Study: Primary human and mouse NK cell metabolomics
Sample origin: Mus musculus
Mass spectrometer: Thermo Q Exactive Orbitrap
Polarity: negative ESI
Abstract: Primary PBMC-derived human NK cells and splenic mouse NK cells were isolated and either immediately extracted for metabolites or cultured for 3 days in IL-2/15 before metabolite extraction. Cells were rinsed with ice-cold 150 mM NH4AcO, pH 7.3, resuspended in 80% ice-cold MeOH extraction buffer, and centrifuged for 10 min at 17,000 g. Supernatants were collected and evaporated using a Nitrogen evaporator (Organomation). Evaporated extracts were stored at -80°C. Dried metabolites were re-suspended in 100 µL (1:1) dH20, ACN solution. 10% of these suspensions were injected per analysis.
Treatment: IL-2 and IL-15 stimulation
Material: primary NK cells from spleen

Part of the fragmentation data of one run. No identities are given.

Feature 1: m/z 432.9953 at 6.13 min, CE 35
#1 60.992	999
#2 91.076	47

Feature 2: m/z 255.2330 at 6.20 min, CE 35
#1 255.233	999

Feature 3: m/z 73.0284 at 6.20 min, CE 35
#1 73.028	999
#2 57.537	19
#3 64.115	17
#4 57.330	16
#5 58.225	16

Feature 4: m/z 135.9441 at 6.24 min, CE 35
#1 109.941	999
#2 135.944	730
#3 93.045	93

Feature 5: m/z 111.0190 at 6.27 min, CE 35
#1 111.019	999
#2 68.995	26
#3 88.554	24

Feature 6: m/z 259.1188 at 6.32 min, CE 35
#1 91.077	999
#2 87.008	826
#3 113.060	616
#4 73.029	460
#5 81.996	436
#6 180.110	434

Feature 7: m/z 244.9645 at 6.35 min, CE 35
#1 87.008	999
#2 91.078	785
#3 166.054	746
#4 57.034	652
#5 59.013	641
#6 60.992	372
#7 225.813	350
#8 85.911	318

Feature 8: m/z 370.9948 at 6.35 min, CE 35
#1 60.992	999

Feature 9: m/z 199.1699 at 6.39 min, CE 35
#1 199.170	999
#2 128.996	897
#3 68.995	201
#4 58.993	149
#5 146.987	84
#6 91.076	61
#7 99.005	40
#8 73.106	34
#9 87.008	33

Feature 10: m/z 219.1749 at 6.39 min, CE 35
#1 219.175	999
#2 57.033	58
#3 157.086	54
#4 201.113	45
#5 87.008	41
#6 111.081	33
#7 102.990	31
#8 97.065	30
#9 163.875	29
#10 107.904	29
#11 82.069	27

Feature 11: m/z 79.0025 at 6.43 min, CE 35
#1 60.992	999

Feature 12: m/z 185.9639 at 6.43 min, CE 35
#1 60.992	999
#2 61.995	606
#3 125.978	442
#4 114.957	441
#5 150.127	340
#6 63.020	309

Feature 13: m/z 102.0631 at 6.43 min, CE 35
#1 102.063	999
#2 60.992	757
#3 57.033	64
#4 59.013	39
#5 73.028	34

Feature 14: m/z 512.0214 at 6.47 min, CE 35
#1 60.992	999
#2 91.077	59

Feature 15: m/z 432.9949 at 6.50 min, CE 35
#1 60.992	999

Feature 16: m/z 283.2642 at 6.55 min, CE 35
#1 283.264	999
#2 91.080	76
#3 225.120	43
#4 86.114	41
#5 123.101	40
#6 85.049	40
#7 114.908	40
#8 91.074	40

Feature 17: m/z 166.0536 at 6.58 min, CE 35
#1 166.054	999
#2 79.956	364
#3 80.964	33
#4 68.995	19
#5 122.032	15

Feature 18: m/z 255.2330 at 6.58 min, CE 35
#1 255.233	999
#2 172.159	9
#3 71.979	8

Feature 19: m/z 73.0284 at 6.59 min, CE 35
#1 73.028	999
#2 64.334	21
#3 63.075	21
#4 50.578	18

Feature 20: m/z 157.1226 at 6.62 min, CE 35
#1 157.123	999
#2 113.060	68
#3 91.077	19
#4 133.883	17
#5 109.050	16

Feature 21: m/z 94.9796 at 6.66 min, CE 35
#1 76.969	999
#2 94.980	270

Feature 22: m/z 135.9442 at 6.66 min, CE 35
#1 109.941	999
#2 135.944	754
#3 94.980	60
#4 91.078	50
#5 80.964	39

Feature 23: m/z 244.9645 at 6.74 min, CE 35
#1 60.992	999
#2 87.008	929
#3 164.089	409
#4 97.065	375
#5 73.029	370

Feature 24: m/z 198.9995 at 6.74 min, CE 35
#1 128.996	999
#2 68.995	237
#3 58.993	203
#4 146.987	87
#5 155.108	49
#6 137.097	46
#7 116.918	37
#8 85.905	36
#9 99.005	36

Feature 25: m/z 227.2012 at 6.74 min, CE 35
#1 227.202	999
#2 135.947	47
#3 91.076	43
#4 125.108	41
#5 146.913	40
#6 97.065	38
#7 120.057	37

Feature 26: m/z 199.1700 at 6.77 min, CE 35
#1 199.170	999
#2 128.996	708
#3 68.995	257
#4 58.993	174
#5 91.078	78
#6 155.106	75
#7 146.986	67
#8 99.006	49
#9 196.896	35
#10 76.107	34
#11 71.973	31

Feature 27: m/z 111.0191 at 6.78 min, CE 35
#1 111.019	999
#2 62.228	24

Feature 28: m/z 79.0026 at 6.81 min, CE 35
#1 60.992	999
#2 58.993	41

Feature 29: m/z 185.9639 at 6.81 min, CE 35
#1 60.992	999
#2 115.961	647
#3 61.995	411
#4 114.958	314
#5 58.004	284

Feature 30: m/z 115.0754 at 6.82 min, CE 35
#1 115.075	999
#2 71.049	601
#3 97.028	219
#4 59.013	141
#5 71.013	94

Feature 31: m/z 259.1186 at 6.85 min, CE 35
#1 91.077	999
#2 87.008	980
#3 259.121	889
#4 73.029	595
#5 137.018	529

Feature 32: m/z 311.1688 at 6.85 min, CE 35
#1 311.169	999
#2 91.078	136
#3 274.881	134
#4 60.992	107
#5 119.107	74

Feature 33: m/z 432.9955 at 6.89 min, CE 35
#1 60.992	999

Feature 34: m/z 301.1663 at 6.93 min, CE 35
#1 77.690	999
#2 167.175	966
#3 162.975	910
#4 131.245	909
#5 155.551	896
#6 111.720	858
#7 62.803	749
#8 54.244	740

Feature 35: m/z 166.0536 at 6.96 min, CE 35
#1 166.054	999
#2 79.956	344
#3 80.964	39
#4 68.995	29
#5 122.032	27

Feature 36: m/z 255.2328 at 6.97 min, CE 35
#1 255.233	999
#2 89.121	9
#3 51.006	7

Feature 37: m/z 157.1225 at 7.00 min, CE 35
#1 157.123	999
#2 113.060	99
#3 91.079	35
#4 94.979	23
#5 113.096	19
#6 91.075	17
#7 97.065	16

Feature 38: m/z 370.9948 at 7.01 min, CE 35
#1 60.992	999

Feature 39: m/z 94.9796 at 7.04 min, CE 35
#1 76.969	999
#2 94.980	274

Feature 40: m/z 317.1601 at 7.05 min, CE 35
#1 87.008	999
#2 91.075	709
#3 169.085	656
#4 249.105	527
#5 67.909	503
#6 97.884	478

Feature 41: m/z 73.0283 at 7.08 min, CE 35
#1 73.028	999
#2 65.426	22
#3 68.651	21
#4 54.464	16

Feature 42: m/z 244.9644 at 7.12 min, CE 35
#1 57.033	999
#2 87.008	796
#3 59.013	777
#4 81.080	722
#5 160.942	691
#6 201.112	682
#7 141.911	622

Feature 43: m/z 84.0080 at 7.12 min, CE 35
#1 77.746	999
#2 64.277	956
#3 63.573	888

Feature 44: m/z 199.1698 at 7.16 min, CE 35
#1 199.170	999
#2 128.996	838
#3 68.995	275
#4 58.993	212
#5 146.986	79
#6 155.107	68
#7 91.077	59
#8 169.159	38
#9 141.861	37
#10 165.870	37

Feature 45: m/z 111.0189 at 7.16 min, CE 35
#1 111.019	999
#2 107.901	30
#3 71.082	27

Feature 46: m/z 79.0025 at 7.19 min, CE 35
#1 60.992	999
#2 58.993	36

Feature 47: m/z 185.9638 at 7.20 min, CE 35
#1 60.992	999
#2 115.961	364
#3 91.077	281
#4 55.058	182

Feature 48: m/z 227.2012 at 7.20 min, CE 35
#1 227.202	999
#2 91.079	52
#3 153.916	45
#4 130.956	44
#5 108.972	40
#6 74.087	38

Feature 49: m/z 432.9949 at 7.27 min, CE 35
#1 60.992	999

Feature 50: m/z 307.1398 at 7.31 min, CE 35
#1 271.119	999
#2 87.007	650
#3 289.129	600
#4 183.103	479
#5 143.070	421
#6 91.079	409
#7 101.967	333
#8 94.104	253

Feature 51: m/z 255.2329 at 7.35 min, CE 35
#1 255.233	999
#2 70.081	8

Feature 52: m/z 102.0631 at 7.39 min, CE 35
#1 102.063	999
#2 60.992	868
#3 57.033	96
#4 89.908	35
#5 76.093	31
#6 62.051	31
#7 67.004	29

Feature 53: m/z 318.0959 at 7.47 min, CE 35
#1 171.006	999
#2 78.958	338
#3 60.992	231
#4 125.000	224
#5 197.021	147
#6 152.995	137
#7 298.350	60
#8 110.926	52
#9 91.062	48
#10 140.052	48
#11 257.857	47
#12 177.917	46
#13 97.057	43
#14 210.003	43

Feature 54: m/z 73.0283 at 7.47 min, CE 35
#1 73.028	999
#2 60.034	23
#3 68.773	21
#4 65.845	20
#5 51.970	18

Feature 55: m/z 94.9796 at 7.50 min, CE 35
#1 76.969	999
#2 94.980	279

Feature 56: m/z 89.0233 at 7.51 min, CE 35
#1 89.023	999
#2 73.010	63
#3 59.013	30
#4 77.902	18
#5 75.961	17

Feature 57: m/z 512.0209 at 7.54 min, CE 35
#1 60.992	999

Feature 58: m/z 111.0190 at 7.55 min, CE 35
#1 111.019	999
#2 91.079	41
#3 58.206	38
#4 81.835	28
#5 51.256	25

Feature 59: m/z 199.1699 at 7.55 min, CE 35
#1 128.996	999
#2 199.170	976
#3 68.995	240
#4 58.993	193
#5 111.081	56
#6 99.005	48
#7 119.060	37
#8 73.910	35

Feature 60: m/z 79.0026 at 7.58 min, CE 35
#1 60.992	999
#2 58.993	42

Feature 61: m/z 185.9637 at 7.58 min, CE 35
#1 60.992	999
#2 61.996	453
#3 115.960	445
#4 91.078	392
#5 125.096	289
#6 90.872	281

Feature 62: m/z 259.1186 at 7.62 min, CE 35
#1 87.008	999
#2 259.118	500
#3 69.869	369
#4 71.956	354
#5 52.101	278

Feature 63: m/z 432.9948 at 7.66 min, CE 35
#1 60.992	999

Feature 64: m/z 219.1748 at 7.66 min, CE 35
#1 219.175	999
#2 157.086	57
#3 201.113	54
#4 57.034	37
#5 60.969	26
#6 91.079	24
#7 102.855	23
#8 79.005	23
#9 97.064	23
#10 120.911	21
#11 60.010	19

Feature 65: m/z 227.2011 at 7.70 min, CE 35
#1 227.201	999
#2 180.115	50
#3 130.959	49
#4 109.889	49
#5 63.984	39

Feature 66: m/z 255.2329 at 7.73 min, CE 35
#1 255.233	999
#2 78.958	86
#3 182.058	79
#4 152.995	27
#5 80.916	10
#6 87.993	9
#7 153.897	9
#8 151.054	9
#9 87.008	9
#10 91.080	8

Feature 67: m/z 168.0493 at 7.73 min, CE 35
#1 168.049	999
#2 81.952	385
#3 81.960	53
#4 125.096	51
#5 82.960	48
#6 68.995	43
#7 159.124	39
#8 125.060	38
#9 91.078	37
#10 113.918	31
#11 79.956	31
#12 145.070	30
#13 87.970	27
#14 56.970	24

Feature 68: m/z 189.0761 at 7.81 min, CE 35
#1 129.055	999
#2 127.076	270
#3 189.077	122
#4 83.049	121
#5 57.033	103

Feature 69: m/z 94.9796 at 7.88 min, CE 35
#1 76.969	999
#2 94.980	266

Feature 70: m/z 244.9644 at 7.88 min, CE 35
#1 60.992	999
#2 87.008	167
#3 119.522	131
#4 62.737	128
#5 59.575	107
#6 57.034	101
#7 139.457	101
#8 50.851	86
#9 50.684	79

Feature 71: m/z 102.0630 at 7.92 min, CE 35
#1 102.063	999
#2 60.992	739
#3 57.033	120
#4 73.028	54

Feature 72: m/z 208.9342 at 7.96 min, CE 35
#1 153.104	999
#2 152.511	961
#3 121.973	843
#4 91.382	794
#5 63.330	773

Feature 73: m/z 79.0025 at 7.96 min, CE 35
#1 60.992	999

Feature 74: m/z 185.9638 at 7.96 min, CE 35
#1 60.992	999
#2 61.995	245
#3 115.960	240
#4 174.885	233
#5 129.048	204

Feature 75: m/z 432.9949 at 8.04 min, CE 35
#1 60.992	999

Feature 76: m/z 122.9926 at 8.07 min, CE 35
#1 60.992	999
#2 79.956	354

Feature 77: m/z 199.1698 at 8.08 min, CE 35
#1 199.170	999
#2 128.996	704
#3 68.995	253
#4 58.993	145
#5 137.097	53
#6 155.107	49
#7 146.986	48
#8 109.065	41
#9 111.934	40
#10 57.946	37

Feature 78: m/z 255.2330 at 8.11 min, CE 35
#1 255.233	999
#2 233.067	10
#3 124.006	9

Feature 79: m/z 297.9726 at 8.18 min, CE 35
#1 124.006	999
#2 79.956	53
#3 91.076	36

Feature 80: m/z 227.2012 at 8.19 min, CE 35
#1 227.202	999
#2 73.029	61
#3 91.077	57
#4 56.030	37
#5 56.048	36

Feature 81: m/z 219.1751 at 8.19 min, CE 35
#1 219.175	999
#2 157.086	67
#3 87.008	64
#4 57.033	42
#5 97.065	38
#6 73.028	33
#7 91.079	33
#8 101.023	32
#9 201.077	31

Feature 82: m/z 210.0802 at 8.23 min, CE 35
#1 166.054	999
#2 91.076	52
#3 79.956	43

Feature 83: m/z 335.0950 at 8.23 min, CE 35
#1 124.006	999

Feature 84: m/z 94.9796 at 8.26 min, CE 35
#1 76.969	999
#2 94.980	281

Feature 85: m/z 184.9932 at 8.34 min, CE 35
#1 60.992	999
#2 114.957	604
#3 87.007	41
#4 97.065	31

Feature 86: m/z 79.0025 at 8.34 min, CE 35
#1 60.992	999
#2 58.993	37

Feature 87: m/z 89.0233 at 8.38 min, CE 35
#1 89.023	999
#2 59.013	52
#3 73.010	37
#4 71.013	21

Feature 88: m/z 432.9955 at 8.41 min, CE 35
#1 60.992	999

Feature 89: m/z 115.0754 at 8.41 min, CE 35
#1 115.075	999
#2 71.049	767
#3 97.029	215
#4 59.013	114
#5 71.013	71

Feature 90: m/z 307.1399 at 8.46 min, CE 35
#1 91.076	999
#2 289.130	992
#3 87.007	879
#4 271.120	878
#5 91.937	643
#6 220.888	615
#7 72.090	580
#8 172.836	567

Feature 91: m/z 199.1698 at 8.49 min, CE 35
#1 199.170	999
#2 128.996	975
#3 68.995	308
#4 58.993	141
#5 146.986	113
#6 99.005	51
#7 161.860	48
#8 91.078	48
#9 98.001	44
#10 128.844	44
